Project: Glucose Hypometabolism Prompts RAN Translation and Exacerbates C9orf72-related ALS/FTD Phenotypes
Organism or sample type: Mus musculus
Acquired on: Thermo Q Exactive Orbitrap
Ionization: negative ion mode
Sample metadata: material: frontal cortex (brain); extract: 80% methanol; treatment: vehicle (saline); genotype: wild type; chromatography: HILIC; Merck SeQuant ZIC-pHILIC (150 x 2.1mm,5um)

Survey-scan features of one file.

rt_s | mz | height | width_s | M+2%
438 | 128.030 | 3.2e4 | 30 | -
438 | 140.072 | 2.4e4 | 64 | -
439 | 224.063 | 7.4e4 | 10 | -
439 | 250.056 | 5.1e4 | 38 | -
439 | 125.900 | 4.9e4 | 11 | -
439 | 121.050 | 4.8e4 | 11 | -
439 | 304.067 | 3.0e4 | 9 | -
439 | 175.013 | 2.6e4 | 35 | -
440 | 181.072 | 9.1e4 | 13 | -
440 | 251.040 | 4.2e4 | 37 | -
440 | 130.014 | 4.0e4 | 46 | -
440 | 148.033 | 3.4e4 | 46 | -
440 | 141.022 | 3.1e4 | 32 | -
440 | 102.028 | 3.0e4 | 139 | -
442 | 226.012 | 2.6e5 | 45 | 32
442 | 365.036 | 2.6e5 | 29 | -
442 | 85.029 | 2.0e5 | 48 | -
442 | 148.007 | 1.0e5 | 13 | -
442 | 161.068 | 5.5e4 | 13 | -
442 | 417.146 | 4.8e4 | 13 | -
442 | 202.026 | 3.5e4 | 90 | -
442 | 292.031 | 3.3e4 | 28 | -
442 | 384.050 | 2.6e4 | 27 | -
442 | 216.087 | 2.5e4 | 24 | -
442 | 361.088 | 2.2e4 | 8 | -
442 | 170.833 | 2.2e4 | 14 | -
443 | 189.004 | 2.8e5 | 43 | -
443 | 275.122 | 1.8e5 | 17 | -
443 | 210.983 | 1.8e5 | 42 | -
443 | 145.014 | 1.7e5 | 45 | -
443 | 364.052 | 1.5e5 | 23 | -
443 | 311.099 | 1.2e5 | 18 | -
443 | 169.062 | 7.0e4 | 15 | -
443 | 299.006 | 6.8e4 | 35 | -
443 | 215.089 | 5.7e4 | 13 | -
443 | 175.024 | 5.5e4 | 44 | -
443 | 382.062 | 4.9e4 | 28 | -
443 | 313.096 | 4.6e4 | 14 | -
443 | 328.093 | 3.9e4 | 8 | -
443 | 171.020 | 3.9e4 | 111 | -
443 | 381.009 | 3.7e4 | 28 | -
443 | 209.989 | 3.6e4 | 39 | -
443 | 263.012 | 3.2e4 | 29 | -
443 | 338.118 | 3.1e4 | 17 | -
443 | 381.078 | 2.6e4 | 14 | -
443 | 113.991 | 2.5e4 | 34 | -
443 | 166.024 | 2.3e4 | 9 | -
444 | 347.025 | 3.5e5 | 29 | -
444 | 122.025 | 1.4e5 | 19 | -
444 | 340.034 | 1.2e5 | 14 | -
445 | 383.046 | 1.8e5 | 28 | -
445 | 381.031 | 7.5e4 | 30 | -
445 | 366.039 | 4.3e4 | 28 | -
445 | 255.012 | 3.6e4 | 25 | -
445 | 118.014 | 2.9e4 | 42 | -
445 | 139.999 | 2.9e4 | 151 | -
445 | 387.026 | 2.4e4 | 22 | -
445 | 181.062 | 2.2e4 | 37 | -
447 | 442.147 | 4.7e4 | 9 | -
447 | 340.924 | 2.8e4 | 30 | -
447 | 167.017 | 2.6e4 | 8 | -
448 | 220.082 | 9.8e4 | 29 | -
448 | 83.014 | 5.7e4 | 40 | -
448 | 339.983 | 5.1e4 | 13 | -
448 | 387.107 | 4.6e4 | 10 | -
448 | 292.140 | 3.3e4 | 35 | -
448 | 352.104 | 2.9e4 | 33 | -
448 | 127.999 | 2.7e4 | 39 | -
448 | 172.025 | 2.7e4 | 64 | -
448 | 479.210 | 2.5e4 | 13 | -
448 | 235.034 | 2.1e4 | 28 | -
449 | 256.059 | 8.8e4 | 23 | -
449 | 125.900 | 5.3e4 | 10 | -
449 | 280.103 | 4.9e4 | 29 | -
449 | 272.883 | 4.4e4 | 27 | -
449 | 401.057 | 2.7e4 | 25 | -
449 | 258.075 | 2.6e4 | 15 | -
449 | 337.015 | 2.5e4 | 19 | -
449 | 290.945 | 2.4e4 | 19 | -
451 | 302.099 | 1.9e5 | 13 | -
451 | 173.045 | 5.8e4 | 19 | -
451 | 256.970 | 5.2e4 | 13 | -
451 | 310.119 | 3.5e4 | 12 | -
451 | 119.030 | 3.3e4 | 45 | -
451 | 141.011 | 3.1e4 | 65 | -
451 | 282.119 | 2.6e4 | 13 | -
451 | 258.056 | 2.4e4 | 28 | -
451 | 132.982 | 2.3e4 | 30 | -
451 | 190.008 | 2.1e4 | 40 | -
452 | 274.981 | 3.2e5 | 11 | 30
452 | 122.025 | 1.4e5 | 8 | -
452 | 222.098 | 1.3e5 | 20 | -
452 | 84.951 | 6.9e4 | 14 | -
452 | 369.133 | 6.5e4 | 11 | -
452 | 285.085 | 5.9e4 | 12 | -
452 | 339.086 | 5.5e4 | 13 | -
452 | 424.173 | 4.8e4 | 12 | -
452 | 100.012 | 3.2e4 | 45 | -
452 | 174.954 | 3.1e4 | 35 | -
452 | 206.049 | 2.6e4 | 9 | -
452 | 304.044 | 2.6e4 | 11 | -
452 | 324.081 | 2.1e4 | 6 | -
452 | 188.036 | 2.1e4 | 8 | -
453 | 82.954 | 2.0e5 | 14 | -
453 | 230.046 | 1.3e5 | 9 | -
453 | 355.067 | 1.3e5 | 13 | -
453 | 165.077 | 5.8e4 | 14 | -
453 | 256.919 | 3.0e4 | 11 | -
453 | 125.044 | 2.1e4 | 126 | -
453 | 312.112 | 2.0e4 | 6 | -
454 | 373.077 | 2.9e5 | 14 | -
454 | 322.060 | 1.7e5 | 13 | -
454 | 322.008 | 8.4e4 | 11 | -
454 | 163.061 | 8.0e4 | 15 | -
454 | 100.040 | 3.6e4 | 41 | -
454 | 355.015 | 2.7e4 | 9 | -
454 | 319.076 | 2.6e4 | 6 | -
454 | 328.963 | 2.5e4 | 18 | -
454 | 127.897 | 2.4e4 | 56 | -
454 | 276.931 | 2.3e4 | 32 | -
454 | 206.013 | 2.2e4 | 9 | -
456 | 340.070 | 2.9e5 | 15 | -
456 | 196.028 | 1.5e5 | 11 | -
456 | 344.111 | 8.2e4 | 11 | -
456 | 135.045 | 5.3e4 | 98 | -
456 | 193.071 | 4.1e4 | 13 | -
456 | 372.093 | 2.6e4 | 14 | -
457 | 153.030 | 6.4e4 | 34 | -
457 | 147.946 | 6.0e4 | 73 | -
457 | 154.947 | 3.6e4 | 38 | -
457 | 141.030 | 3.5e4 | 29 | -
457 | 141.012 | 2.5e4 | 13 | -
457 | 236.034 | 2.1e4 | 8 | -
458 | 352.140 | 2.8e5 | 9 | -
458 | 209.030 | 8.8e4 | 33 | -
458 | 208.934 | 8.3e4 | 18 | -
458 | 174.992 | 8.2e4 | 148 | -
458 | 218.006 | 4.5e4 | 90 | -
458 | 232.924 | 2.5e4 | 23 | -
459 | 192.023 | 8.9e4 | 45 | -
459 | 235.953 | 7.3e4 | 19 | -
459 | 125.900 | 6.1e4 | 17 | -
459 | 372.970 | 4.9e4 | 40 | -
459 | 210.931 | 3.4e4 | 20 | -
459 | 390.981 | 3.4e4 | 18 | -
459 | 165.040 | 3.0e4 | 40 | -
459 | 370.114 | 2.8e4 | 11 | -
461 | 385.147 | 6.2e4 | 11 | -
461 | 199.072 | 2.4e4 | 15 | -
462 | 283.078 | 8.2e4 | 26 | -
462 | 447.159 | 6.0e4 | 11 | -
462 | 350.109 | 4.9e4 | 14 | -
462 | 287.051 | 3.9e4 | 9 | -
462 | 285.093 | 3.6e4 | 23 | -
463 | 364.158 | 1.4e5 | 10 | -
463 | 156.001 | 1.1e5 | 104 | -
463 | 334.078 | 1.0e5 | 9 | -
463 | 128.040 | 2.7e4 | 20 | -
463 | 382.115 | 2.4e4 | 7 | -
463 | 338.073 | 2.4e4 | 7 | -
463 | 203.019 | 2.2e4 | 14 | -
463 | 334.027 | 2.0e4 | 6 | -
464 | 122.025 | 1.4e5 | 11 | -
464 | 377.106 | 1.2e5 | 15 | -
464 | 393.101 | 1.1e5 | 15 | -
464 | 225.060 | 9.4e4 | 22 | -
464 | 163.025 | 5.4e4 | 14 | -
464 | 199.037 | 4.3e4 | 11 | -
464 | 149.944 | 3.0e4 | 45 | -
464 | 132.868 | 2.9e4 | 21 | -
464 | 445.160 | 2.7e4 | 10 | -
464 | 373.195 | 2.4e4 | 10 | -
466 | 294.993 | 1.3e5 | 10 | -
466 | 144.054 | 5.7e4 | 11 | -
466 | 673.283 | 2.9e4 | 6 | -
466 | 877.379 | 2.7e4 | 7 | -
466 | 125.047 | 2.5e4 | 45 | -
466 | 671.305 | 2.2e4 | 9 | -
466 | 332.132 | 2.1e4 | 9 | -
466 | 333.116 | 2.1e4 | 5 | -
466 | 391.064 | 2.1e4 | 6 | -
466 | 441.222 | 2.1e4 | 11 | -
467 | 395.116 | 1.2e5 | 15 | -
467 | 114.031 | 8.7e4 | 12 | -
467 | 611.283 | 8.1e4 | 11 | -
467 | 443.163 | 8.1e4 | 12 | -
467 | 335.154 | 7.1e4 | 10 | -
467 | 202.012 | 3.4e4 | 17 | -
467 | 429.156 | 3.4e4 | 7 | -
467 | 267.082 | 3.1e4 | 10 | -
467 | 287.122 | 2.9e4 | 12 | -
467 | 132.054 | 2.6e4 | 9 | -
467 | 283.068 | 2.5e4 | 10 | -
467 | 383.131 | 2.4e4 | 10 | -
467 | 405.122 | 2.3e4 | 10 | -
468 | 264.107 | 3.0e5 | 10 | -
468 | 71.025 | 2.5e5 | 11 | -
468 | 407.175 | 2.4e5 | 17 | -
468 | 347.154 | 2.1e5 | 13 | -
468 | 204.086 | 1.2e5 | 27 | -
468 | 146.082 | 8.5e4 | 11 | -
468 | 100.051 | 8.5e4 | 12 | -
468 | 249.095 | 6.4e4 | 11 | -
468 | 274.112 | 5.0e4 | 8 | -
468 | 695.265 | 4.8e4 | 10 | -
468 | 693.286 | 4.1e4 | 10 | -
468 | 361.087 | 3.6e4 | 12 | -
468 | 240.063 | 3.6e4 | 10 | -
468 | 328.045 | 3.6e4 | 9 | -
468 | 338.109 | 3.4e4 | 6 | -
468 | 215.128 | 2.4e4 | 9 | -
468 | 573.171 | 2.2e4 | 9 | -
468 | 113.991 | 2.2e4 | 7 | -
468 | 201.057 | 2.1e4 | 7 | -
468 | 899.362 | 2.1e4 | 7 | -
468 | 777.268 | 2.1e4 | 10 | -
469 | 89.002 | 3.5e5 | 5 | -
469 | 345.113 | 3.4e5 | 17 | -
469 | 89.046 | 1.9e5 | 6 | -
469 | 549.210 | 1.8e5 | 12 | -
469 | 489.190 | 1.2e5 | 13 | -
469 | 367.014 | 8.8e4 | 10 | -
469 | 128.071 | 8.2e4 | 12 | -
469 | 269.077 | 4.0e4 | 7 | -
469 | 296.095 | 4.0e4 | 10 | -
469 | 350.179 | 3.8e4 | 6 | -
469 | 119.039 | 3.5e4 | 29 | -
469 | 421.100 | 3.4e4 | 12 | -
469 | 497.217 | 3.3e4 | 5 | -
469 | 571.193 | 3.0e4 | 13 | -
469 | 307.063 | 2.1e4 | 20 | -
471 | 289.985 | 2.2e5 | 19 | -
471 | 271.974 | 1.1e5 | 11 | -
471 | 272.972 | 8.8e4 | 22 | -
471 | 385.024 | 6.6e4 | 8 | -
471 | 217.083 | 5.7e4 | 8 | -
471 | 112.015 | 3.2e4 | 150 | -
472 | 281.051 | 3.5e5 | 23 | -
472 | 122.025 | 1.5e5 | 11 | -
472 | 213.004 | 6.3e4 | 14 | -
472 | 192.001 | 6.1e4 | 6 | -
472 | 437.186 | 4.5e4 | 11 | -
472 | 294.118 | 3.9e4 | 8 | -
473 | 192.998 | 1.8e5 | 17 | -
473 | 187.030 | 1.7e5 | 16 | -
473 | 177.957 | 9.9e4 | 8 | -
473 | 222.016 | 9.7e4 | 17 | -
473 | 233.077 | 9.5e4 | 10 | -
473 | 135.027 | 8.0e4 | 12 | -
473 | 143.046 | 7.1e4 | 16 | -
473 | 186.113 | 6.9e4 | 12 | -
473 | 223.009 | 6.6e4 | 10 | -
474 | 427.116 | 1.4e5 | 20 | -
474 | 391.139 | 5.7e4 | 7 | -
474 | 936.819 | 2.8e4 | 11 | -
475 | 323.132 | 1.4e5 | 8 | -
475 | 277.024 | 9.7e4 | 10 | -
475 | 215.993 | 9.4e4 | 8 | -
475 | 289.037 | 8.5e4 | 14 | -
476 | 190.014 | 2.6e5 | 7 | -
476 | 269.979 | 2.3e5 | 24 | -
476 | 290.982 | 1.4e5 | 20 | -
476 | 293.033 | 1.3e5 | 12 | -
476 | 300.112 | 8.5e4 | 6 | -
476 | 231.036 | 7.2e4 | 13 | -
476 | 261.046 | 6.5e4 | 10 | -
476 | 187.394 | 2.7e4 | 11 | -
478 | 71.014 | 3.1e5 | 20 | -
478 | 114.024 | 1.5e5 | 16 | -
478 | 925.706 | 1.4e5 | 13 | -
478 | 298.989 | 1.4e5 | 14 | -
478 | 211.008 | 1.1e5 | 16 | -
478 | 310.114 | 8.3e4 | 10 | -
478 | 175.041 | 4.1e4 | 12 | -
478 | 186.692 | 2.7e4 | 11 | -
479 | 263.040 | 3.3e5 | 19 | -
479 | 247.013 | 1.7e5 | 16 | -
479 | 185.012 | 1.7e5 | 12 | -
479 | 126.998 | 1.7e5 | 13 | -
479 | 280.067 | 1.1e5 | 14 | -
480 | 186.975 | 2.0e5 | 16 | -
480 | 122.024 | 1.4e5 | 5 | -
480 | 133.031 | 9.5e4 | 17 | -
481 | 125.001 | 3.3e5 | 16 | -
481 | 262.989 | 1.3e5 | 12 | -
483 | 187.107 | 1.0e5 | 5 | -
484 | 348.952 | 6.9e4 | 13 | -
484 | 305.022 | 5.5e4 | 14 | -
485 | 366.963 | 1.1e5 | 22 | -
485 | 125.899 | 5.6e4 | 12 | -
486 | 313.095 | 1.3e5 | 11 | -
486 | 479.206 | 1.1e5 | 12 | -
486 | 217.035 | 8.6e4 | 11 | -
487 | 142.998 | 3.0e5 | 19 | -
487 | 247.057 | 1.5e5 | 12 | -
487 | 283.034 | 8.0e4 | 12 | -
487 | 232.924 | 6.9e4 | 16 | -
487 | 372.115 | 5.0e4 | 7 | -
487 | 218.006 | 4.9e4 | 38 | -
489 | 175.024 | 3.3e5 | 14 | -
489 | 310.052 | 1.5e5 | 11 | -
489 | 189.004 | 1.5e5 | 32 | -
489 | 558.213 | 7.9e4 | 8 | -
489 | 125.900 | 7.1e4 | 13 | -
489 | 210.931 | 7.0e4 | 12 | -
489 | 465.133 | 5.6e4 | 5 | -
489 | 419.186 | 5.5e4 | 8 | -
489 | 551.251 | 4.6e4 | 7 | -
489 | 256.095 | 4.2e4 | 11 | -
489 | 294.993 | 3.9e4 | 5 | -
489 | 246.981 | 3.4e4 | 16 | -
489 | 336.898 | 3.3e4 | 6 | -
490 | 338.117 | 2.9e5 | 10 | -
490 | 417.146 | 2.2e5 | 13 | -
490 | 208.934 | 1.5e5 | 16 | -
490 | 611.272 | 8.5e4 | 8 | -
490 | 499.148 | 8.3e4 | 12 | -
490 | 256.059 | 6.3e4 | 13 | -
490 | 159.030 | 5.9e4 | 28 | -
490 | 357.125 | 5.8e4 | 10 | -
490 | 390.185 | 5.1e4 | 8 | -
490 | 191.056 | 5.1e4 | 36 | -
490 | 229.996 | 4.9e4 | 13 | -
490 | 439.128 | 3.7e4 | 11 | -
490 | 155.035 | 3.4e4 | 12 | -
491 | 364.087 | 6.9e4 | 10 | -
491 | 129.030 | 5.2e4 | 12 | -
491 | 256.019 | 4.7e4 | 16 | -
491 | 467.149 | 3.6e4 | 7 | -
491 | 250.056 | 3.2e4 | 10 | -
491 | 381.030 | 3.1e4 | 11 | -
491 | 104.043 | 3.0e4 | 6 | -
491 | 447.157 | 2.8e4 | 7 | -
492 | 273.038 | 6.3e4 | 8 | -
492 | 169.087 | 5.4e4 | 116 | -
492 | 493.212 | 3.1e4 | 8 | -
492 | 271.105 | 2.9e4 | 10 | -
492 | 112.015 | 2.7e4 | 5 | -
492 | 238.108 | 2.7e4 | 7 | -
493 | 161.009 | 1.0e5 | 12 | -
493 | 249.078 | 8.4e4 | 10 | -
493 | 235.039 | 6.4e4 | 8 | -
493 | 196.072 | 6.0e4 | 8 | -
493 | 409.109 | 4.7e4 | 6 | -
493 | 194.905 | 3.7e4 | 30 | -
493 | 138.987 | 3.1e4 | 8 | -
493 | 352.104 | 2.7e4 | 24 | -
493 | 242.966 | 2.5e4 | 11 | -
493 | 308.062 | 2.5e4 | 6 | -
493 | 134.865 | 2.4e4 | 11 | -
495 | 427.155 | 5.5e4 | 8 | -
495 | 163.025 | 4.7e4 | 13 | -
495 | 157.006 | 3.8e4 | 11 | -
495 | 598.243 | 2.6e4 | 8 | -
495 | 191.039 | 2.5e4 | 7 | -
495 | 241.092 | 2.5e4 | 6 | -
496 | 211.082 | 1.5e5 | 12 | -
496 | 686.141 | 1.2e5 | 12 | -
496 | 357.088 | 4.6e4 | 13 | -
496 | 204.087 | 4.5e4 | 15 | -
496 | 428.131 | 3.9e4 | 7 | -
496 | 250.144 | 3.1e4 | 9 | -
496 | 158.910 | 3.0e4 | 26 | -
496 | 255.035 | 2.9e4 | 9 | -
496 | 163.015 | 2.8e4 | 8 | -
496 | 326.110 | 2.7e4 | 13 | -
496 | 158.126 | 2.6e4 | 10 | -
496 | 369.116 | 2.5e4 | 6 | -
496 | 182.045 | 2.4e4 | 9 | -
496 | 329.067 | 2.1e4 | 7 | -
496 | 100.012 | 2.1e4 | 16 | -
497 | 174.992 | 1.2e5 | 78 | -
497 | 404.164 | 6.6e4 | 10 | -
497 | 113.036 | 4.5e4 | 26 | -
497 | 376.099 | 3.6e4 | 11 | -
497 | 381.009 | 2.9e4 | 16 | -
497 | 135.020 | 2.3e4 | 65 | -
497 | 139.999 | 2.2e4 | 14 | -
497 | 170.082 | 2.2e4 | 77 | -
497 | 256.236 | 2.1e4 | 19 | -
498 | 201.025 | 3.3e5 | 41 | -
498 | 122.025 | 1.5e5 | 52 | -
498 | 151.019 | 1.3e5 | 11 | -
498 | 177.034 | 8.8e4 | 27 | -
498 | 128.041 | 8.0e4 | 15 | -
498 | 124.004 | 6.8e4 | 11 | -
498 | 158.959 | 4.7e4 | 17 | -
498 | 101.060 | 3.3e4 | 9 | -
498 | 112.015 | 3.2e4 | 10 | -
498 | 324.991 | 2.8e4 | 17 | -
498 | 252.145 | 2.8e4 | 13 | -
499 | 344.029 | 1.2e5 | 13 | -
499 | 108.020 | 8.2e4 | 18 | -
499 | 152.064 | 5.5e4 | 12 | -
499 | 120.035 | 4.5e4 | 30 | -
499 | 287.008 | 2.6e4 | 5 | -
499 | 337.014 | 2.5e4 | 11 | -
499 | 118.014 | 2.3e4 | 10 | -
499 | 92.032 | 2.3e4 | 10 | -
501 | 322.114 | 1.8e5 | 13 | -
